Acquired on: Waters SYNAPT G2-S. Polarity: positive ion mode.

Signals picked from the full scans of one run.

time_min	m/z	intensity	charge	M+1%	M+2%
20.48	253.146	2.3e2	-	-	-
20.48	690.197	2.2e2	-	-	-
20.54	193.170	4.4e2	-	-	-
20.54	399.355	3.7e2	-	-	-
20.54	517.348	2.9e2	-	-	-
20.54	212.165	2.8e2	-	-	-
20.54	805.415	2.8e2	-	-	-
20.54	123.056	2.3e2	-	-	-
20.62	117.114	6.8e2	-	-	-
20.62	312.362	5.3e2	-	-	-
20.62	155.088	5.2e2	-	-	-
20.62	162.092	4.8e2	-	-	-
20.62	750.560	4.4e2	-	-	-
20.62	605.397	3.8e2	-	-	-
20.62	628.497	3.1e2	-	-	-
20.62	752.638	3.0e2	-	-	-
20.62	821.734	2.6e2	-	-	-
20.67	538.157	1.1e3	-	-	-
20.67	693.173	5.5e2	-	-	-
20.67	241.235	4.9e2	-	-	-
20.67	808.738	3.7e2	-	-	-
20.75	259.282	5.7e2	-	-	-
20.75	210.179	3.3e2	-	-	-
20.75	590.423	3.3e2	-	-	-
20.75	181.033	3.0e2	-	-	-
20.75	284.028	2.9e2	-	-	-
20.75	825.770	2.8e2	-	-	-
20.81	836.250	6.6e2	-	-	-
20.81	454.213	4.0e2	-	-	-
20.81	782.718	3.5e2	-	-	-
20.81	526.433	2.6e2	-	-	-
20.81	366.166	2.3e2	-	-	-
20.89	459.279	3.5e2	-	-	-
20.89	665.421	3.4e2	-	-	-
20.89	835.751	3.4e2	-	-	-
20.95	439.193	6.1e2	-	-	-
20.95	782.137	4.7e2	-	-	-
20.95	223.063	3.5e2	-	-	-
20.95	154.123	3.0e2	-	-	-
21.01	752.221	8.3e2	-	-	-
21.01	227.183	7.3e2	-	-	-
21.01	167.155	5.9e2	-	-	-
21.01	690.197	3.8e2	-	-	-
21.01	280.188	3.5e2	-	-	-
21.01	166.108	2.8e2	-	-	-
21.01	297.217	2.6e2	-	-	-
21.01	709.134	2.3e2	-	-	-
21.09	664.462	6.8e2	-	-	-
21.09	848.757	6.3e2	-	-	-
21.09	222.170	5.4e2	-	-	-
21.09	693.457	4.4e2	-	-	-
21.09	119.089	4.1e2	-	-	-
21.09	207.150	3.3e2	-	-	-
21.09	527.245	3.0e2	-	-	-
21.09	236.200	2.8e2	-	-	-
21.09	135.081	2.7e2	-	-	-
21.14	804.240	1.2e3	-	-	-
21.14	346.310	1.1e3	-	-	-
21.14	631.110	5.4e2	-	-	-
21.14	476.305	4.9e2	-	-	-
21.14	173.078	4.2e2	-	-	-
21.14	379.192	3.5e2	-	-	-
21.14	781.711	2.1e2	-	-	-
21.22	357.075	4.1e2	-	-	-
21.22	226.143	3.7e2	-	-	-
21.22	709.449	3.4e2	-	-	-
21.22	400.986	3.2e2	-	-	-
21.28	369.380	9.4e2	-	-	-
21.28	539.162	4.4e2	-	-	-
21.28	322.213	4.1e2	-	-	-
21.28	184.181	3.2e2	-	-	-
21.28	103.956	2.5e2	-	-	-
21.28	496.418	2.0e2	-	-	-
21.36	848.766	5.0e2	-	-	-
21.36	174.089	4.5e2	-	-	-
21.36	290.174	3.1e2	-	-	-
21.36	520.325	3.0e2	-	-	-
21.36	483.178	2.4e2	-	-	-
21.36	680.474	2.4e2	-	-	-
21.42	615.181	4.5e2	-	-	-
21.42	331.150	4.2e2	-	-	-
21.42	101.060	3.3e2	-	-	-
21.42	225.159	3.1e2	-	-	-
21.42	129.103	3.1e2	-	-	-
21.42	479.274	3.1e2	-	-	-
21.42	402.408	3.0e2	-	-	-
21.48	780.137	1.3e3	-	-	-
21.48	727.216	6.4e2	-	-	-
21.48	430.088	5.6e2	-	-	-
21.48	366.160	4.6e2	-	-	-
21.48	570.594	4.2e2	-	-	-
21.48	410.186	3.8e2	-	-	-
21.48	228.101	3.5e2	-	-	-
21.48	523.601	2.8e2	-	-	-
21.56	629.310	5.2e2	-	-	-
21.56	516.539	4.5e2	-	-	-
21.56	709.123	4.2e2	-	-	-
21.56	505.103	3.4e2	-	-	-
21.56	327.964	3.3e2	-	-	-
21.56	261.195	3.2e2	-	-	-
